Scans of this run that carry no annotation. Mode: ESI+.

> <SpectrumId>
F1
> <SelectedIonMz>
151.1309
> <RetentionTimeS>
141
#Mass, Height
91.054, 0.09
100.955, 0.07
106.002, 0.07
110.005, 0.15
110.977, 0.07
120.077, 0.19
126.971, 0.08
128.986, 0.07
129.013, 0.06
132.010, 0.09
134.097, 0.37
134.119, 0.09
134.943, 0.06
135.103, 1.00
135.902, 0.04
136.025, 0.10
136.105, 0.17
146.989, 0.06
148.112, 0.13
149.028, 0.08
149.047, 0.06
151.132, 0.25

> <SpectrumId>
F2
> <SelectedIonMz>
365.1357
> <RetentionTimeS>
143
#Mass, Height
123.044, 0.11
124.987, 0.13
140.000, 0.13
168.901, 0.10
186.990, 0.11
192.887, 0.06
203.014, 0.06
225.018, 0.12
233.068, 0.14
236.004, 0.10
238.957, 0.07
278.016, 0.13
290.057, 0.13
297.050, 0.11
299.222, 0.13
302.810, 0.11
315.063, 0.12
319.110, 0.09
323.193, 0.10
327.879, 0.13
342.025, 0.14
356.993, 0.12
357.211, 0.07
359.249, 0.12
361.251, 0.11
365.137, 1.00

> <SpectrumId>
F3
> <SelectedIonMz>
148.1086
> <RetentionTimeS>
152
#Mass, Height
100.107, 0.16
106.001, 0.15
107.077, 0.17
110.979, 0.16
120.044, 0.18
120.078, 0.34
122.017, 0.17
124.012, 0.14
132.001, 0.14
134.097, 0.37
134.983, 0.19
135.103, 1.00
135.133, 0.07
135.912, 0.07

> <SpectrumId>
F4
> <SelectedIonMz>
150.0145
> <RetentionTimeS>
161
#Mass, Height
110.007, 0.15
110.971, 0.08
118.060, 0.07
120.083, 0.22
121.085, 0.06
132.002, 0.13
133.013, 0.09
133.073, 0.06
134.096, 0.51
134.941, 0.08
135.064, 0.07
135.104, 1.00
136.105, 0.11
137.002, 0.05
137.104, 0.08
150.016, 0.06

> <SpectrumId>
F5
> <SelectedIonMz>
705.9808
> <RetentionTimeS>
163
#Mass, Height
214.921, 0.08
247.965, 0.09
318.968, 0.09
329.160, 0.11
398.858, 0.08
414.206, 0.11
415.974, 0.10
433.992, 0.09
457.976, 0.11
476.994, 0.11
482.434, 0.11
497.402, 0.09
517.990, 0.13
533.871, 0.09
540.013, 0.13
541.008, 0.11
546.959, 0.13
547.941, 0.10
558.106, 0.11
562.997, 0.08
576.866, 0.12
582.016, 0.09
597.958, 0.09
602.014, 0.19
602.074, 0.09
622.020, 0.09
643.478, 0.15
644.008, 1.00
644.101, 0.12
645.009, 0.38
645.974, 0.08
647.027, 0.08
661.596, 0.11
665.960, 0.09
683.994, 0.09
705.983, 0.25

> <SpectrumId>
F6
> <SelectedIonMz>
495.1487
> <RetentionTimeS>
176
#Mass, Height
110.075, 0.10
196.107, 0.14
233.996, 0.13
239.089, 0.19
254.939, 0.11
286.839, 0.17
290.976, 0.16
303.822, 0.12
316.899, 0.08
320.918, 0.18
324.236, 0.15
334.893, 0.15
338.263, 0.14
340.959, 0.12
343.050, 0.18
371.164, 0.11
375.192, 0.36
376.212, 0.43
377.077, 0.12
383.176, 0.07
396.885, 0.10
404.930, 0.11
425.916, 0.11
440.960, 0.13
445.414, 0.08
445.691, 0.18
446.464, 0.16
472.839, 0.09
475.999, 0.18
483.169, 0.15
487.232, 0.15
495.143, 1.00

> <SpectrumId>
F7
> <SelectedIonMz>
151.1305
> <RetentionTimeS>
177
#Mass, Height
66.016, 0.07
88.010, 0.08
106.064, 0.08
110.009, 0.07
120.081, 0.31
128.021, 0.07
129.018, 0.07
130.016, 0.06
132.001, 0.07
133.089, 0.08
134.097, 0.26
134.943, 0.07
135.102, 1.00
136.105, 0.15
136.948, 0.06
148.118, 0.08
151.128, 0.25

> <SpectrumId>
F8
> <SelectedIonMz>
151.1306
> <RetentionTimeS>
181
#Mass, Height
72.904, 0.04
91.055, 0.09
106.064, 0.12
106.988, 0.09
107.074, 0.21
108.903, 0.09
110.975, 0.06
112.005, 0.08
116.931, 0.07
118.959, 0.12
120.080, 0.13
123.112, 0.09
125.072, 0.08
128.020, 0.08
128.984, 0.07
130.965, 0.10
132.002, 0.24
134.096, 0.42
135.104, 1.00
136.105, 0.29
137.184, 0.06
138.827, 0.05
148.111, 0.10
151.130, 0.45

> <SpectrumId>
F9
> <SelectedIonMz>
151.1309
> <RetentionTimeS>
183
#Mass, Height
95.071, 0.06
97.012, 0.06
104.008, 0.10
106.064, 0.07
110.013, 0.11
114.953, 0.08
116.929, 0.08
119.898, 0.09
120.080, 0.28
121.091, 0.06
121.962, 0.06
122.026, 0.07
122.094, 0.07
128.986, 0.04
131.996, 0.08
134.098, 0.37
134.955, 0.10
135.104, 1.00
136.106, 0.17
151.130, 0.32

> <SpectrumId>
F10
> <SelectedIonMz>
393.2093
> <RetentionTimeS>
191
#Mass, Height
149.021, 0.09
185.017, 0.06
188.944, 0.07
220.947, 0.06
249.010, 0.06
254.898, 0.05
260.997, 0.07
269.054, 0.05
269.979, 0.05
282.351, 0.05
301.990, 0.05
310.025, 0.06
319.085, 0.05
323.748, 0.05
324.978, 0.06
328.987, 0.06
330.993, 0.06
331.171, 0.06
336.147, 0.06
338.981, 0.06
339.021, 0.07
339.997, 0.06
348.981, 0.05
349.005, 0.05
351.964, 0.05
358.016, 0.06
365.212, 0.05
373.011, 0.06
393.208, 1.00

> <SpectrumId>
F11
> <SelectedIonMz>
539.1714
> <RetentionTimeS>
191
#Mass, Height
139.083, 0.12
196.913, 0.10
198.969, 0.09
239.086, 0.07
240.921, 0.11
248.960, 0.14
263.104, 0.10
263.133, 0.08
270.132, 0.14
288.000, 0.11
327.224, 0.11
350.003, 0.08
384.842, 0.09
419.223, 0.31
420.239, 0.10
423.177, 0.07
436.816, 0.09
438.906, 0.09
461.197, 0.11
462.895, 0.07
464.901, 0.06
466.026, 0.14
477.868, 0.09
487.048, 0.06
490.132, 0.06
495.150, 0.08
501.494, 0.11
508.686, 0.09
510.897, 0.05
539.174, 1.00

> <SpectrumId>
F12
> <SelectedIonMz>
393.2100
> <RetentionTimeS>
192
#Mass, Height
120.975, 0.10
149.018, 0.25
200.984, 0.09
256.964, 0.09
259.100, 0.09
275.127, 0.11
285.923, 0.12
292.006, 0.09
301.198, 0.11
308.170, 0.11
309.128, 0.09
321.222, 0.08
322.954, 0.09
330.002, 0.10
330.787, 0.11
337.294, 0.09
338.996, 0.10
339.652, 0.09
339.990, 0.11
343.009, 0.10
347.331, 0.09
348.192, 0.14
349.001, 0.25
354.973, 0.11
355.100, 0.09
358.000, 0.11
378.996, 0.09
393.209, 1.00

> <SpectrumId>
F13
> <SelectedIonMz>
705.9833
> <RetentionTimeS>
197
#Mass, Height
107.964, 0.11
131.078, 0.15
224.955, 0.07
243.942, 0.11
246.988, 0.13
357.806, 0.08
360.941, 0.09
362.379, 0.11
398.930, 0.08
407.883, 0.07
419.986, 0.10
420.961, 0.12
476.977, 0.09
478.029, 0.13
480.185, 0.11
493.000, 0.09
522.027, 0.11
533.953, 0.10
534.966, 0.15
540.018, 0.10
542.750, 0.10
556.913, 0.13
559.014, 0.10
574.030, 0.11
575.987, 0.13
584.597, 0.09
591.968, 0.11
602.028, 0.10
622.035, 0.23
644.006, 1.00
645.016, 0.25
646.006, 0.19
647.244, 0.12
662.016, 0.08
685.973, 0.08
689.993, 0.12

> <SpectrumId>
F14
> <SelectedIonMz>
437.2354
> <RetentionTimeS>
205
#Mass, Height
95.975, 0.07
141.066, 0.07
149.011, 0.08
206.921, 0.03
252.059, 0.03
259.946, 0.07
260.997, 0.05
265.929, 0.07
272.992, 0.06
294.904, 0.03
306.060, 0.05
342.991, 0.05
343.263, 0.04
352.947, 0.05
370.153, 0.06
370.245, 0.07
379.930, 0.04
398.791, 0.04
406.029, 0.08
412.818, 0.03
413.748, 0.12
414.024, 0.04
414.109, 0.03
415.195, 0.05
416.258, 0.05
419.174, 0.07
423.017, 0.03
435.316, 0.07
437.234, 1.00

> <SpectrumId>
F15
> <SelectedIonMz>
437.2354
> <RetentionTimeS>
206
#Mass, Height
187.066, 0.10
192.912, 0.12
220.964, 0.12
253.119, 0.10
254.889, 0.13
261.988, 0.11
264.102, 0.16
267.053, 0.08
278.073, 0.10
282.862, 0.10
291.129, 0.10
294.128, 0.11
301.008, 0.11
309.314, 0.07
329.872, 0.07
330.979, 0.10
334.926, 0.10
337.108, 0.06
339.124, 0.08
350.130, 0.12
352.652, 0.11
355.971, 0.07
358.970, 0.07
370.279, 0.07
381.235, 0.07
391.267, 0.11
391.362, 0.11
392.855, 0.07
398.206, 0.08
415.114, 0.10
415.207, 0.14
417.347, 0.16
418.022, 0.13
427.034, 0.09
434.884, 0.10
437.233, 1.00

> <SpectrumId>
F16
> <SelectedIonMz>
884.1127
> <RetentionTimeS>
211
#Mass, Height
129.985, 0.08
155.030, 0.07
208.918, 0.05
260.974, 0.09
263.088, 1.00
264.092, 0.17
265.100, 0.06
265.177, 0.05
266.884, 0.05
268.196, 0.06
275.051, 0.08
535.113, 0.04
557.923, 0.04
559.913, 0.08
569.842, 0.05
576.087, 0.05
594.877, 0.09
597.841, 0.04
600.018, 0.05
622.037, 0.05
623.805, 0.04
631.879, 0.05
637.926, 0.04
644.008, 0.70
644.134, 0.05
644.852, 0.04
645.004, 0.19
645.534, 0.06
646.041, 0.06
689.935, 0.10
705.934, 0.05
727.990, 0.06
732.938, 0.06
775.883, 0.06
776.903, 0.04
821.526, 0.12

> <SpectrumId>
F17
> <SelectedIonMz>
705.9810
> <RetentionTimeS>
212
#Mass, Height
226.121, 0.08
266.985, 0.10
331.113, 0.09
341.264, 0.08
343.223, 0.15
355.014, 0.10
393.917, 0.12
440.860, 0.08
440.981, 0.09
469.319, 0.12
495.429, 0.11
510.888, 0.14
526.858, 0.10
535.219, 0.10
537.985, 0.11
539.995, 0.10
540.990, 0.09
564.358, 0.11
577.951, 0.10
582.006, 0.22
601.985, 0.09
602.036, 0.15
604.032, 0.10
612.016, 0.08
619.999, 0.12
622.027, 0.09
637.967, 0.08
641.929, 0.11
644.013, 1.00
644.549, 0.09
645.018, 0.24
646.023, 0.10
666.160, 0.08
677.985, 0.08
703.330, 0.12
705.980, 0.20

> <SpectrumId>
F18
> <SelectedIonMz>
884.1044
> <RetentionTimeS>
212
#Mass, Height
262.101, 0.04
263.087, 1.00
264.090, 0.13
264.901, 0.05
265.075, 0.06
265.107, 0.07
403.434, 0.05
450.042, 0.08
472.939, 0.06
479.915, 0.05
489.823, 0.05
529.923, 0.07
556.040, 0.06
557.773, 0.05
562.643, 0.06
586.446, 0.04
605.956, 0.07
622.033, 0.05
628.651, 0.04
643.917, 0.05
644.010, 0.50
645.009, 0.11
646.006, 0.10
647.619, 0.04
680.838, 0.05
689.559, 0.05
695.062, 0.06
701.832, 0.04
717.370, 0.06
717.898, 0.06
735.894, 0.04
745.807, 0.04
771.526, 0.04
797.130, 0.05
828.168, 0.05
868.727, 0.05

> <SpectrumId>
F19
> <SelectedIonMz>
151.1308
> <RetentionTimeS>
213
#Mass, Height
93.071, 0.05
94.061, 0.05
99.988, 0.05
105.031, 0.05
106.062, 0.06
107.085, 0.05
110.008, 0.03
116.934, 0.05
116.994, 0.03
118.066, 0.06
118.961, 0.05
118.987, 0.03
119.132, 0.04
120.080, 0.06
122.017, 0.05
122.096, 0.05
128.986, 0.08
131.078, 0.06
132.002, 0.05
132.079, 0.05
134.095, 0.33
135.104, 1.00
135.997, 0.03
136.105, 0.12
137.142, 0.03
137.170, 0.03
149.118, 0.04
151.130, 0.19

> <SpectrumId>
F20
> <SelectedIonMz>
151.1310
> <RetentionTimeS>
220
#Mass, Height
89.951, 0.06
95.077, 0.06
103.054, 0.04
106.067, 0.05
107.070, 0.05
108.080, 0.04
108.903, 0.04
116.931, 0.05
117.052, 0.05
119.072, 0.05
120.081, 0.17
121.087, 0.03
128.025, 0.05
132.005, 0.04
133.002, 0.04
134.096, 0.28
135.103, 1.00
136.107, 0.17
137.149, 0.02
148.116, 0.04
151.130, 0.17

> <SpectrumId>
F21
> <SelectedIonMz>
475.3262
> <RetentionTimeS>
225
#Mass, Height
134.980, 0.07
158.930, 0.06
161.100, 0.07
186.058, 0.07
198.955, 0.07
227.158, 0.09
229.163, 0.11
230.941, 0.09
247.962, 0.12
258.978, 0.10
305.013, 0.05
308.953, 0.10
313.986, 0.06
322.968, 0.08
357.128, 0.06
364.082, 0.11
372.150, 0.05
388.164, 0.04
391.027, 0.07
393.988, 0.05
399.439, 0.08
403.234, 0.09
413.028, 0.04
417.258, 0.07
430.141, 0.04
434.967, 0.08
439.687, 0.08
442.826, 0.06
450.937, 0.04
452.202, 0.08
453.066, 0.08
457.314, 0.07
470.911, 0.06
475.323, 1.00

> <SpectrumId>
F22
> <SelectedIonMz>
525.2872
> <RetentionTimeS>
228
#Mass, Height
198.015, 0.10
206.927, 0.07
206.995, 0.05
207.030, 0.05
255.976, 0.05
258.092, 0.08
278.068, 0.07
280.124, 0.06
298.999, 0.07
301.083, 0.05
326.030, 0.08
332.240, 0.06
351.076, 0.06
352.140, 0.07
366.067, 0.05
374.893, 0.05
376.857, 0.05
377.011, 0.09
384.943, 0.07
392.071, 0.08
396.037, 0.07
406.029, 0.06
420.977, 0.06
423.439, 0.07
456.044, 0.06
468.246, 0.05
478.874, 0.09
480.242, 0.07
484.894, 0.08
494.057, 0.05
505.307, 0.08
510.816, 0.05
518.691, 0.07
522.737, 0.06
523.238, 0.06
525.285, 1.00

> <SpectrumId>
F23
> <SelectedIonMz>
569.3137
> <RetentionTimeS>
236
#Mass, Height
156.889, 0.04
158.934, 0.05
183.977, 0.05
188.064, 0.05
188.914, 0.05
220.858, 0.05
241.963, 0.05
272.943, 0.04
276.906, 0.05
279.848, 0.05
328.900, 0.04
338.871, 0.04
363.979, 0.04
396.822, 0.05
405.864, 0.04
406.109, 0.04
408.482, 0.06
413.963, 0.04
441.010, 0.06
460.206, 0.05
462.155, 0.04
478.978, 0.06
480.281, 0.04
487.905, 0.04
488.160, 0.03
492.209, 0.07
495.916, 0.05
503.180, 0.04
511.941, 0.04
520.115, 0.05
520.900, 0.03
524.153, 0.03
525.977, 0.04
536.108, 0.05
545.168, 0.05
569.311, 1.00

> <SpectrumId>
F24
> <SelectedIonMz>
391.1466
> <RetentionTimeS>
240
#Mass, Height
184.887, 0.38
207.984, 0.29
261.969, 0.30
267.965, 0.38
274.939, 0.30
281.949, 0.34
288.199, 0.39
320.085, 0.29
325.071, 0.28
330.982, 0.40
340.175, 0.61
347.180, 0.29
348.011, 0.32
348.111, 0.28
349.000, 0.84
350.998, 0.34
352.259, 0.43
355.956, 0.29
358.001, 0.31
371.087, 0.35
374.141, 0.29
389.148, 0.29
391.146, 1.00

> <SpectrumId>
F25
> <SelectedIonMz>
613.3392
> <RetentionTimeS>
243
#Mass, Height
199.963, 0.06
242.108, 0.03
256.987, 0.05
265.903, 0.06
292.983, 0.06
295.988, 0.02
347.873, 0.03
384.385, 0.05
439.507, 0.04
441.290, 0.04
449.856, 0.05
453.163, 0.05
468.840, 0.06
475.990, 0.05
477.986, 0.03
505.862, 0.03
508.488, 0.05
509.714, 0.05
510.146, 0.06
511.014, 0.05
520.273, 0.05
523.069, 0.03
525.315, 0.04
538.109, 0.03
540.485, 0.04
552.993, 0.03
558.012, 0.04
571.220, 0.04
577.109, 0.07
581.502, 0.05
610.398, 0.04
613.338, 1.00

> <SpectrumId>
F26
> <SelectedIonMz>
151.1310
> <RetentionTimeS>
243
#Mass, Height
93.069, 0.07
103.931, 0.05
106.002, 0.05
106.064, 0.08
110.977, 0.05
117.056, 0.06
120.079, 0.09
121.086, 0.06
122.057, 0.04
122.092, 0.08
132.001, 0.12
134.096, 0.42
135.013, 0.07
135.103, 1.00
135.826, 0.04
136.103, 0.14
136.161, 0.05
149.035, 0.06
149.108, 0.07
151.129, 0.27

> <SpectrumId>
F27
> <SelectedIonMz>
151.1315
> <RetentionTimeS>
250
#Mass, Height
88.010, 0.04
91.055, 0.07
107.072, 0.05
110.006, 0.04
110.973, 0.05
118.062, 0.05
119.072, 0.05
120.080, 0.18
120.101, 0.05
121.087, 0.06
122.098, 0.05
128.984, 0.06
132.003, 0.04
132.076, 0.05
134.098, 0.21
135.057, 0.06
135.104, 1.00
135.133, 0.06
136.103, 0.18
137.110, 0.06
146.997, 0.06
149.113, 0.05
151.130, 0.20

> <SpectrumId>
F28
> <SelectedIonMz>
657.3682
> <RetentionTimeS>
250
#Mass, Height
306.896, 0.07
311.024, 0.06
313.052, 0.05
318.197, 0.04
330.830, 0.06
331.312, 0.05
338.966, 0.03
355.881, 0.07
365.127, 0.04
382.845, 0.08
393.976, 0.06
401.485, 0.07
405.780, 0.04
441.002, 0.05
445.951, 0.08
452.079, 0.05
473.008, 0.06
473.965, 0.05
474.919, 0.05
477.990, 0.07
489.832, 0.04
510.973, 0.08
511.860, 0.05
538.428, 0.09
542.819, 0.06
572.891, 0.04
587.898, 0.05
602.019, 0.04
603.030, 0.05
619.959, 0.03
622.027, 0.06
637.137, 0.04
641.006, 0.06
641.505, 0.03
649.981, 0.06
657.364, 1.00

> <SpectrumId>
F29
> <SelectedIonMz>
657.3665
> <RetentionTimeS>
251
#Mass, Height
229.934, 0.07
236.166, 0.09
256.971, 0.10
284.982, 0.12
311.955, 0.13
331.196, 0.08
342.891, 0.11
346.979, 0.11
373.226, 0.14
373.907, 0.08
419.349, 0.09
430.904, 0.06
433.996, 0.07
455.301, 0.10
465.021, 0.10
466.026, 0.08
477.481, 0.10
487.487, 0.09
489.070, 0.11
492.138, 0.10
494.879, 0.07
514.998, 0.08
517.983, 0.07
537.952, 0.11
563.810, 0.08
567.535, 0.15
580.456, 0.10
582.193, 0.06
602.058, 0.09
607.029, 0.08
611.386, 0.09
622.042, 0.07
635.421, 0.09
641.006, 0.06
654.408, 0.08
657.363, 1.00

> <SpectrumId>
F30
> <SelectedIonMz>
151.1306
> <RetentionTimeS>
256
#Mass, Height
94.041, 0.07
94.070, 0.08
95.078, 0.05
105.035, 0.06
105.058, 0.07
107.065, 0.05
110.011, 0.06
110.975, 0.06
111.882, 0.04
118.064, 0.06
119.067, 0.06
120.083, 0.07
122.975, 0.07
131.930, 0.06
132.001, 0.05
133.001, 0.05
133.084, 0.03
134.097, 0.36
134.943, 0.07
135.104, 1.00
135.146, 0.03
135.953, 0.04
136.107, 0.17
137.181, 0.03
139.036, 0.07
143.991, 0.04
148.108, 0.07
151.131, 0.31

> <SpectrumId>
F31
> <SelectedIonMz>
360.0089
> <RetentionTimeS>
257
#Mass, Height
111.910, 0.59
133.086, 0.78
144.074, 0.84
166.086, 0.82
181.078, 0.71
183.073, 0.66
188.100, 0.91
196.085, 0.84
200.924, 0.54
208.978, 0.70
210.957, 0.57
219.051, 0.67
219.942, 0.63
221.139, 0.62
233.068, 0.53
233.935, 0.82
237.949, 0.54
258.853, 0.96
263.078, 0.71
269.096, 0.68
288.929, 0.58
293.944, 0.84
300.956, 0.55
311.972, 0.96
313.912, 0.93
316.166, 0.53
321.236, 0.80
325.969, 1.00
328.932, 0.53
334.911, 0.87
340.008, 0.72
342.007, 0.79
355.993, 0.58
358.073, 0.55

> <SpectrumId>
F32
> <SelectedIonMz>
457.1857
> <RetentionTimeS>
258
#Mass, Height
182.014, 0.08
189.043, 0.07
204.987, 0.11
210.850, 0.08
227.136, 0.09
228.133, 0.09
256.276, 0.10
263.094, 0.07
269.893, 0.10
271.951, 0.08
290.929, 0.07
301.858, 0.10
321.211, 0.08
339.219, 0.07
351.957, 0.08
396.068, 0.08
396.829, 0.09
397.190, 0.11
398.214, 0.06
399.434, 0.07
406.215, 0.14
406.716, 0.16
406.879, 0.09
407.208, 0.10
408.225, 0.10
410.185, 0.07
413.251, 0.08
417.225, 0.08
426.972, 0.12
436.121, 0.07
438.243, 0.09
439.498, 0.11
454.179, 0.12
454.698, 0.10
457.184, 1.00

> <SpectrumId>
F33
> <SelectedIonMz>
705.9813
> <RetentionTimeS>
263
#Mass, Height
167.984, 0.10
177.104, 0.11
189.084, 0.11
228.912, 0.09
248.915, 0.11
248.972, 0.10
278.883, 0.11
413.938, 0.08
432.881, 0.11
439.002, 0.10
457.213, 0.08
462.142, 0.09
494.981, 0.12
495.539, 0.12
517.991, 0.08
549.046, 0.13
551.006, 0.09
552.535, 0.10
553.855, 0.12
557.119, 0.11
574.197, 0.08
601.852, 0.09
602.013, 0.09
602.903, 0.09
615.966, 0.09
618.829, 0.11
622.021, 0.11
622.230, 0.10
623.015, 0.13
644.009, 1.00
645.024, 0.16
646.677, 0.08
649.864, 0.09
657.982, 0.08
665.964, 0.08
705.980, 0.17

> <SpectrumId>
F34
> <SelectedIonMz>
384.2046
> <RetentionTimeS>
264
#Mass, Height
154.935, 0.08
163.022, 0.08
205.087, 0.13
208.099, 0.08
214.979, 0.09
232.130, 0.08
261.141, 0.12
265.880, 0.13
290.006, 0.13
290.946, 0.08
295.195, 0.10
313.195, 0.09
314.897, 0.11
331.018, 0.10
331.217, 0.25
332.220, 0.10
335.939, 0.08
340.030, 0.09
349.222, 0.12
352.020, 0.10
353.878, 0.11
358.958, 0.09
360.255, 0.13
361.027, 0.15
373.022, 0.12
375.251, 0.09
381.693, 0.16
382.191, 0.09
384.202, 1.00

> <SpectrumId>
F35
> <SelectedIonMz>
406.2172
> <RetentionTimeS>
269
#Mass, Height
122.993, 0.11
158.990, 0.10
186.925, 0.12
206.984, 0.09
210.122, 0.11
215.058, 0.10
229.983, 0.13
230.946, 0.08
249.912, 0.09
250.920, 0.09
255.012, 0.09
295.191, 0.08
303.929, 0.07
322.125, 0.08
337.111, 0.10
337.203, 0.10
349.132, 0.07
353.104, 0.13
355.929, 0.11
356.895, 0.11
360.000, 0.11
360.249, 0.10
360.918, 0.07
361.077, 0.08
361.936, 0.09
363.922, 0.11
368.049, 0.11
370.999, 0.13
373.203, 0.11
375.201, 0.10
377.266, 0.09
377.966, 0.10
390.826, 0.11
395.728, 0.10
406.215, 1.00

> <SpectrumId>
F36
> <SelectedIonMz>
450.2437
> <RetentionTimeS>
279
#Mass, Height
108.998, 0.08
130.066, 0.12
133.082, 0.08
133.098, 0.10
144.075, 0.10
177.107, 0.07
188.103, 0.10
226.945, 0.10
233.072, 0.07
239.080, 0.08
250.989, 0.08
262.123, 0.08
265.154, 0.07
275.950, 0.08
276.946, 0.07
304.940, 0.09
308.978, 0.10
316.956, 0.08
323.215, 0.08
329.973, 0.09
331.214, 0.10
341.970, 0.09
373.195, 0.07
387.239, 0.08
403.270, 0.07
405.816, 0.08
407.281, 0.08
409.899, 0.07
412.971, 0.11
415.398, 0.07
422.849, 0.07
439.259, 0.21
439.903, 0.08
441.525, 0.07
447.217, 0.08
450.242, 1.00

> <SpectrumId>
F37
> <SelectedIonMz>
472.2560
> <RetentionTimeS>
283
#Mass, Height
133.082, 0.08
152.953, 0.08
232.121, 0.11
254.142, 0.10
259.106, 0.10
264.969, 0.14
265.167, 0.11
273.976, 0.12
276.151, 0.11
276.979, 0.07
277.101, 0.08
283.174, 0.09
285.180, 0.09
290.104, 0.09
304.982, 0.09
313.200, 0.10
325.135, 0.09
346.860, 0.08
361.932, 0.11
362.894, 0.08
394.921, 0.10
403.278, 0.11
408.217, 0.09
410.875, 0.12
430.871, 0.12
436.155, 0.14
440.939, 0.09
443.165, 0.08
446.864, 0.09
461.279, 0.12
461.773, 0.13
469.254, 0.13
469.757, 0.10
470.261, 0.14
472.257, 1.00

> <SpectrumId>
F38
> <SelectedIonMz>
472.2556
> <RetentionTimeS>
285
#Mass, Height
101.950, 0.13
169.015, 0.12
173.104, 0.10
175.116, 0.11
195.102, 0.08
219.992, 0.11
228.894, 0.17
233.065, 0.11
311.979, 0.11
313.200, 0.16
313.887, 0.10
314.074, 0.15
315.109, 0.13
340.974, 0.11
348.872, 0.10
349.422, 0.13
364.967, 0.11
365.926, 0.13
366.139, 0.11
370.026, 0.12
382.861, 0.07
386.217, 0.07
386.925, 0.07
389.042, 0.10
393.384, 0.11
396.342, 0.14
397.063, 0.12
403.362, 0.11
405.960, 0.09
451.871, 0.10
456.052, 0.08
459.984, 0.10
467.436, 0.07
469.228, 0.07
469.754, 0.14
472.254, 1.00

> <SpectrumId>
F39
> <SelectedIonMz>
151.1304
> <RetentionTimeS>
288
#Mass, Height
93.073, 0.03
105.068, 0.05
106.066, 0.05
112.982, 0.05
118.066, 0.06
119.074, 0.04
120.079, 0.08
122.092, 0.04
130.967, 0.06
134.096, 0.40
135.104, 1.00
136.106, 0.25
136.850, 0.03
137.118, 0.06
138.076, 0.04
144.993, 0.07
149.120, 0.07
151.131, 0.36

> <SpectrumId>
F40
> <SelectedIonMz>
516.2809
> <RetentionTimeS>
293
#Mass, Height
133.086, 0.14
157.141, 0.14
166.083, 0.11
177.104, 0.10
184.950, 0.13
205.857, 0.12
212.010, 0.15
227.104, 0.13
230.895, 0.18
232.125, 0.16
257.066, 0.15
264.937, 0.13
265.167, 0.11
277.105, 0.11
309.195, 0.10
313.207, 0.12
321.115, 0.15
334.074, 0.14
359.249, 0.13
366.894, 0.14
415.243, 0.14
422.027, 0.13
422.354, 0.15
428.977, 0.12
430.855, 0.15
435.926, 0.15
438.886, 0.14
452.033, 0.12
462.467, 0.15
473.995, 0.11
497.211, 0.15
499.041, 0.15
513.266, 0.13
513.802, 0.16
514.300, 0.13
516.285, 1.00

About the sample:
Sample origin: Veillonella oral taxon 158
MS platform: maXis
Material: biofilm extract
Data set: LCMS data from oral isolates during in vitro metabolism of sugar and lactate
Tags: oral bacteria
Accession: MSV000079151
